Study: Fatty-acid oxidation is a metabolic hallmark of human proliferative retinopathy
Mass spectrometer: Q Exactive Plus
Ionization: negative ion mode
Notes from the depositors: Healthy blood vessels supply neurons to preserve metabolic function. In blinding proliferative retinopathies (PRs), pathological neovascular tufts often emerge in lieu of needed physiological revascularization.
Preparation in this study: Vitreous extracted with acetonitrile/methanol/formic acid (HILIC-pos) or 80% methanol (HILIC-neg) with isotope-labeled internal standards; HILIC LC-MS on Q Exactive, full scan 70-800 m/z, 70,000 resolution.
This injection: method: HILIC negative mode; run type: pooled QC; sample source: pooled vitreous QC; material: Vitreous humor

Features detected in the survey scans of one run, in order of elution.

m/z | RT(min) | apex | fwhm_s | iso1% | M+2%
543.310 | 4.24 | 1.9e5 | 2 | - | -
444.674 | 4.24 | 1.9e5 | 4 | - | -
137.892 | 4.24 | 1.9e5 | 2 | - | -
460.237 | 4.24 | 1.9e5 | 2 | - | -
264.058 | 4.24 | 1.8e5 | 2 | - | -
101.024 | 4.25 | 1.6e6 | 3 | - | -
199.805 | 4.25 | 1.1e6 | 4 | - | -
141.011 | 4.25 | 9.1e5 | 3 | - | -
207.051 | 4.25 | 4.0e5 | 2 | - | -
132.868 | 4.25 | 3.8e5 | 6 | - | -
175.073 | 4.25 | 2.9e5 | 2 | - | -
167.837 | 4.25 | 2.9e5 | 3 | - | -
100.497 | 4.25 | 2.3e5 | 31 | - | -
294.994 | 4.25 | 1.8e5 | 2 | - | -
111.009 | 4.25 | 1.6e5 | 2 | - | -
290.849 | 4.25 | 1.6e5 | 2 | - | -
99.009 | 4.25 | 1.5e6 | 3 | - | -
85.030 | 4.25 | 1.2e6 | 3 | 10 | -
163.061 | 4.25 | 6.6e5 | 3 | - | -
147.030 | 4.25 | 4.7e5 | 4 | - | -
388.132 | 4.25 | 3.5e5 | 7 | - | -
117.976 | 4.25 | 3.1e5 | 6 | - | -
245.043 | 4.25 | 2.6e5 | 3 | - | -
153.869 | 4.25 | 2.6e5 | 3 | - | -
174.041 | 4.25 | 1.9e5 | 2 | - | -
292.846 | 4.25 | 1.9e5 | 3 | - | -
249.977 | 4.25 | 1.7e5 | 4 | - | -
314.893 | 4.25 | 1.7e5 | 2 | - | -
149.046 | 4.26 | 1.6e6 | 3 | 7 | -
256.934 | 4.26 | 2.7e5 | 3 | - | -
259.816 | 4.26 | 2.5e5 | 4 | - | -
338.938 | 4.26 | 2.6e5 | 3 | - | -
176.928 | 4.26 | 1.7e5 | 2 | - | -
288.909 | 4.26 | 9.1e5 | 1 | - | -
268.901 | 4.26 | 7.4e5 | 1 | - | -
193.024 | 4.26 | 1.8e5 | 2 | - | -
340.935 | 4.26 | 1.7e5 | 3 | - | -
280.979 | 4.27 | 7.6e5 | 4 | - | -
173.958 | 4.27 | 6.9e5 | 2 | - | -
246.940 | 4.27 | 3.2e5 | 1 | - | -
300.928 | 4.27 | 2.8e5 | 1 | - | -
96.976 | 4.27 | 2.1e5 | 1 | - | -
131.024 | 4.27 | 2.0e5 | 2 | - | -
258.931 | 4.27 | 1.9e5 | 3 | - | -
250.982 | 4.27 | 1.7e5 | 2 | - | -
316.890 | 4.27 | 1.7e5 | 3 | - | -
141.011 | 4.27 | 1.2e6 | 4 | - | -
154.948 | 4.27 | 1.1e6 | 2 | - | -
198.976 | 4.27 | 7.0e5 | 5 | - | -
362.982 | 4.27 | 5.1e5 | 4 | - | -
246.008 | 4.27 | 4.3e5 | 3 | - | -
104.954 | 4.27 | 3.3e5 | 7 | - | -
514.303 | 4.27 | 3.0e5 | 2 | - | -
91.029 | 4.27 | 2.3e5 | 2 | - | -
320.972 | 4.27 | 1.7e5 | 3 | - | -
301.096 | 4.28 | 1.0e6 | 1 | 11 | -
108.996 | 4.28 | 7.6e5 | 3 | - | -
196.995 | 4.28 | 4.8e5 | 2 | - | -
315.112 | 4.28 | 4.4e5 | 2 | - | -
187.973 | 4.28 | 4.2e5 | 2 | - | -
188.971 | 4.28 | 3.2e5 | 1 | - | -
200.973 | 4.28 | 2.5e5 | 4 | - | -
282.976 | 4.28 | 2.4e5 | 3 | - | -
149.046 | 4.28 | 1.6e6 | 3 | - | -
94.981 | 4.28 | 1.5e6 | 2 | - | -
203.057 | 4.28 | 5.0e5 | 4 | - | -
214.082 | 4.28 | 2.4e5 | 6 | - | -
130.944 | 4.28 | 2.1e5 | 2 | - | -
444.986 | 4.28 | 2.0e5 | 3 | - | -
524.312 | 4.28 | 1.7e5 | 2 | - | -
541.339 | 4.29 | 5.9e5 | 2 | 24 | -
357.170 | 4.29 | 2.7e5 | 7 | - | -
275.072 | 4.29 | 2.3e5 | 2 | - | -
515.323 | 4.29 | 2.3e5 | 3 | - | -
555.356 | 4.29 | 2.1e5 | 7 | - | -
364.979 | 4.29 | 1.8e5 | 3 | - | -
501.299 | 4.29 | 5.6e5 | 3 | - | -
727.364 | 4.29 | 2.1e5 | 2 | - | -
503.279 | 4.29 | 6.6e5 | 3 | 26 | 40
517.295 | 4.29 | 4.6e5 | 3 | - | -
475.285 | 4.29 | 3.4e5 | 4 | 38 | 33
503.297 | 4.29 | 1.9e5 | 3 | - | -
171.028 | 4.30 | 9.1e5 | 15 | - | -
119.017 | 4.30 | 1.1e6 | 3 | - | -
531.310 | 4.30 | 2.1e5 | 1 | - | -
137.036 | 4.30 | 2.0e5 | 6 | - | -
141.028 | 4.30 | 1.9e5 | 2 | - | -
474.252 | 4.30 | 1.9e5 | 2 | - | -
94.981 | 4.31 | 1.5e6 | 1 | - | -
227.102 | 4.31 | 1.3e6 | 8 | - | -
489.264 | 4.31 | 2.3e5 | 3 | - | -
519.292 | 4.31 | 2.1e5 | 3 | - | -
123.012 | 4.31 | 2.0e5 | 5 | - | -
141.022 | 4.32 | 1.5e6 | 19 | - | -
309.105 | 4.32 | 2.5e5 | 3 | - | -
141.070 | 4.32 | 1.9e5 | 14 | - | -
131.083 | 4.32 | 1.2e6 | 8 | - | -
141.026 | 4.32 | 3.6e5 | 17 | - | -
157.012 | 4.33 | 4.9e5 | 3 | - | -
175.051 | 4.33 | 2.5e5 | 3 | - | -
84.991 | 4.33 | 1.8e5 | 3 | - | -
94.981 | 4.33 | 1.5e6 | 1 | - | -
213.086 | 4.33 | 6.4e5 | 6 | - | -
175.051 | 4.33 | 2.9e5 | 3 | - | -
277.028 | 4.33 | 2.8e5 | 13 | - | -
508.318 | 4.33 | 2.8e5 | 12 | - | -
228.105 | 4.33 | 1.8e5 | 3 | - | -
112.986 | 4.33 | 8.2e5 | 29 | - | -
299.117 | 4.33 | 5.8e5 | 28 | - | -
128.005 | 4.33 | 5.2e5 | 17 | - | -
146.102 | 4.33 | 3.3e5 | 7 | - | -
551.032 | 4.33 | 2.7e5 | 10 | - | -
426.295 | 4.33 | 1.7e5 | 2 | - | -
263.013 | 4.34 | 8.3e5 | 17 | - | -
469.030 | 4.34 | 8.2e5 | 12 | 19 | -
169.018 | 4.34 | 3.8e5 | 27 | - | -
527.323 | 4.34 | 2.8e5 | 25 | - | -
278.154 | 4.34 | 2.7e5 | 27 | - | -
149.046 | 4.35 | 1.8e6 | 3 | - | -
113.022 | 4.35 | 1.7e6 | 7 | - | -
512.331 | 4.35 | 1.2e6 | 29 | 16 | -
291.008 | 4.35 | 1.1e6 | 17 | - | -
157.012 | 4.35 | 7.8e5 | 6 | - | -
75.009 | 4.35 | 7.8e5 | 8 | - | -
537.344 | 4.35 | 7.6e5 | 29 | - | -
373.011 | 4.35 | 5.7e5 | 13 | - | -
554.372 | 4.35 | 5.1e5 | 28 | - | -
691.388 | 4.35 | 2.7e5 | 4 | - | -
201.038 | 4.35 | 2.0e5 | 4 | - | -
453.287 | 4.35 | 2.0e5 | 4 | - | -
199.107 | 4.35 | 1.9e5 | 4 | - | -
351.094 | 4.35 | 1.8e5 | 2 | - | -
643.365 | 4.35 | 1.7e5 | 1 | - | -
345.016 | 4.35 | 8.3e5 | 13 | 13 | -
255.233 | 4.35 | 6.2e5 | 179 | - | -
132.030 | 4.35 | 5.3e5 | 4 | - | -
100.934 | 4.35 | 4.9e5 | 43 | - | -
480.287 | 4.35 | 4.3e5 | 28 | - | -
427.019 | 4.35 | 3.9e5 | 6 | - | -
212.065 | 4.35 | 3.2e5 | 14 | - | -
526.347 | 4.35 | 3.1e5 | 26 | - | -
431.281 | 4.35 | 2.5e5 | 5 | - | -
119.035 | 4.36 | 7.8e5 | 3 | - | -
175.035 | 4.36 | 3.4e5 | 3 | - | -
535.328 | 4.36 | 2.1e5 | 17 | - | -
450.276 | 4.36 | 1.8e5 | 3 | - | -
185.091 | 4.36 | 1.6e5 | 4 | - | -
209.005 | 4.36 | 1.0e6 | 19 | - | -
477.323 | 4.37 | 1.7e5 | 7 | - | -
509.022 | 4.37 | 1.7e5 | 3 | - | -
449.292 | 4.37 | 1.1e6 | 28 | - | -
119.035 | 4.37 | 7.5e5 | 3 | - | -
212.086 | 4.37 | 3.2e5 | 43 | - | -
495.304 | 4.37 | 2.8e5 | 12 | - | -
553.338 | 4.37 | 2.4e5 | 5 | - | -
203.018 | 4.37 | 2.3e5 | 4 | - | -
439.308 | 4.37 | 1.8e5 | 8 | - | -
248.997 | 4.37 | 1.8e5 | 3 | - | -
258.074 | 4.37 | 1.7e5 | 2 | - | -
496.282 | 4.37 | 1.7e5 | 1 | - | -
141.023 | 4.37 | 1.5e6 | 33 | - | -
525.344 | 4.37 | 1.0e6 | 27 | - | -
454.271 | 4.37 | 4.4e5 | 23 | 14 | -
286.105 | 4.37 | 4.3e5 | 6 | - | -
635.360 | 4.37 | 3.3e5 | 18 | - | -
267.091 | 4.37 | 3.2e5 | 28 | - | -
482.302 | 4.37 | 2.7e5 | 20 | - | -
455.014 | 4.37 | 2.2e5 | 9 | - | -
568.387 | 4.37 | 1.8e5 | 2 | - | -
471.298 | 4.38 | 7.6e5 | 22 | - | -
306.027 | 4.38 | 5.5e5 | 17 | - | -
567.356 | 4.38 | 2.1e5 | 2 | - | -
555.376 | 4.38 | 2.0e5 | 2 | - | -
129.006 | 4.38 | 1.8e5 | 6 | - | -
428.255 | 4.38 | 1.6e5 | 6 | - | -
175.035 | 4.38 | 2.9e5 | 2 | - | -
76.970 | 4.39 | 5.2e5 | 9 | - | -
138.020 | 4.39 | 2.5e5 | 10 | - | -
136.033 | 4.39 | 9.0e5 | 11 | - | -
142.023 | 4.39 | 2.8e5 | 4 | - | -
160.912 | 4.39 | 2.2e5 | 12 | - | -
130.944 | 4.39 | 1.6e5 | 2 | - | -
143.032 | 4.39 | 1.6e5 | 9 | - | -
117.019 | 4.40 | 2.4e5 | 5 | - | -
191.056 | 4.41 | 1.2e6 | 5 | 8 | -
119.995 | 4.41 | 3.1e5 | 5 | - | -
199.171 | 4.41 | 1.9e5 | 6 | - | -
273.083 | 4.41 | 1.9e5 | 2 | - | -
478.271 | 4.41 | 1.8e5 | 20 | - | -
457.297 | 4.41 | 1.6e5 | 3 | - | -
235.112 | 4.41 | 2.7e5 | 28 | - | -
187.023 | 4.41 | 2.0e5 | 6 | - | -
141.071 | 4.41 | 2.0e5 | 23 | - | -
331.000 | 4.42 | 2.0e5 | 7 | - | -
127.004 | 4.42 | 1.8e5 | 2 | - | -
475.308 | 4.42 | 3.4e5 | 27 | 29 | -
495.334 | 4.42 | 1.9e5 | 5 | - | -
103.004 | 4.43 | 3.6e5 | 4 | - | -
175.035 | 4.43 | 3.5e5 | 4 | - | -
499.329 | 4.43 | 3.3e5 | 23 | - | -
